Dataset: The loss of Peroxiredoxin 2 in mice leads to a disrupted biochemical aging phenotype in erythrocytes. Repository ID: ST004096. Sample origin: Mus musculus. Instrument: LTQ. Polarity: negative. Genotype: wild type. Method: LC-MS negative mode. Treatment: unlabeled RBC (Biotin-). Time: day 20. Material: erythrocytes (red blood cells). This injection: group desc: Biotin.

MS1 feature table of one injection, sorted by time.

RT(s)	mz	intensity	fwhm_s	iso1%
304	428.3	2.5e3	4	-
304	581.4	1.4e3	3	-
304	410.4	1.4e3	4	-
304	715.5	1.2e3	2	-
304	466.9	1.1e3	3	-
304	434.9	1.1e3	5	-
304	519.3	1.1e3	3	-
304	680.3	1.1e3	4	-
304	482.3	1.1e3	4	-
304	267.3	8.8e3	2	-
304	449.2	6.4e3	2	-
304	268.4	4.5e3	3	-
304	240.1	2.2e3	4	-
304	649.0	1.8e3	2	-
304	422.8	1.5e3	2	-
304	416.0	1.4e3	3	-
304	324.2	1.2e3	4	-
304	538.5	1.2e3	5	-
305	454.0	5.4e3	3	39
305	239.1	5.0e3	4	-
305	311.3	3.4e3	8	-
305	648.0	2.6e3	4	-
305	370.7	1.9e3	4	-
305	498.1	1.7e3	2	48
305	371.1	2.1e3	7	-
305	477.8	1.9e3	3	-
305	382.7	1.9e3	5	-
305	576.6	1.4e3	3	-
305	569.1	1.1e3	4	-
306	266.4	1.1e4	2	-
306	265.4	4.0e3	2	-
306	230.1	3.1e3	6	-
306	376.4	2.7e3	3	-
306	357.9	2.1e3	3	-
306	347.1	2.1e3	2	-
306	218.3	1.9e3	3	-
306	224.1	1.5e3	11	-
306	904.0	1.4e3	4	-
306	479.2	1.2e3	8	-
306	522.3	1.0e3	4	-
306	668.3	1.0e3	3	-
306	686.3	1.0e3	5	-
306	316.5	1.3e4	14	-
306	273.9	8.6e3	2	-
306	327.2	7.5e3	4	-
306	363.1	4.9e3	2	-
306	348.7	4.3e3	2	-
306	495.1	1.7e3	6	-
306	698.4	1.4e3	5	-
306	677.3	1.3e3	2	-
306	685.2	1.1e3	4	-
306	559.3	1.1e3	4	-
306	513.6	1.1e3	3	-
307	335.2	1.3e4	1	-
307	344.2	4.8e3	2	-
307	424.3	4.5e3	2	-
307	232.1	2.3e3	5	-
307	749.9	1.0e3	3	-
307	728.3	3.7e3	2	-
307	365.0	3.3e3	3	-
307	362.3	2.6e3	3	-
307	413.4	2.5e3	3	-
307	524.4	2.4e3	3	-
307	463.2	1.8e3	4	-
307	734.2	1.7e3	4	-
307	481.2	1.3e3	4	-
307	475.7	1.1e3	3	-
307	617.9	9.3e2	3	-
308	286.6	3.0e3	6	-
308	819.9	2.8e3	6	-
308	374.2	2.3e3	3	-
308	554.4	1.3e3	5	-
308	583.4	1.1e3	4	-
308	649.9	9.4e2	5	-
308	105.8	1.3e4	5	-
308	357.2	5.8e3	3	-
308	373.3	2.5e3	5	-
308	461.0	1.7e3	9	-
308	500.2	1.7e3	3	-
308	350.4	1.4e3	3	-
308	273.2	5.6e3	2	-
308	877.6	2.0e3	6	-
308	540.3	2.0e3	2	-
308	473.5	1.7e3	2	-
308	861.2	1.6e3	6	-
308	885.0	1.4e3	5	-
308	541.3	1.2e3	2	-
309	375.9	1.2e4	2	-
309	390.1	8.8e3	2	-
309	263.2	7.2e3	2	-
309	389.2	4.2e3	3	-
309	365.3	3.8e3	3	-
309	712.3	3.4e3	3	30
309	393.0	3.0e3	7	-
309	204.2	2.0e3	4	-
309	876.2	1.4e3	2	-
309	543.2	1.0e3	2	-
309	577.3	9.2e2	5	-
309	441.5	1.7e3	6	-
309	776.5	1.2e3	2	-
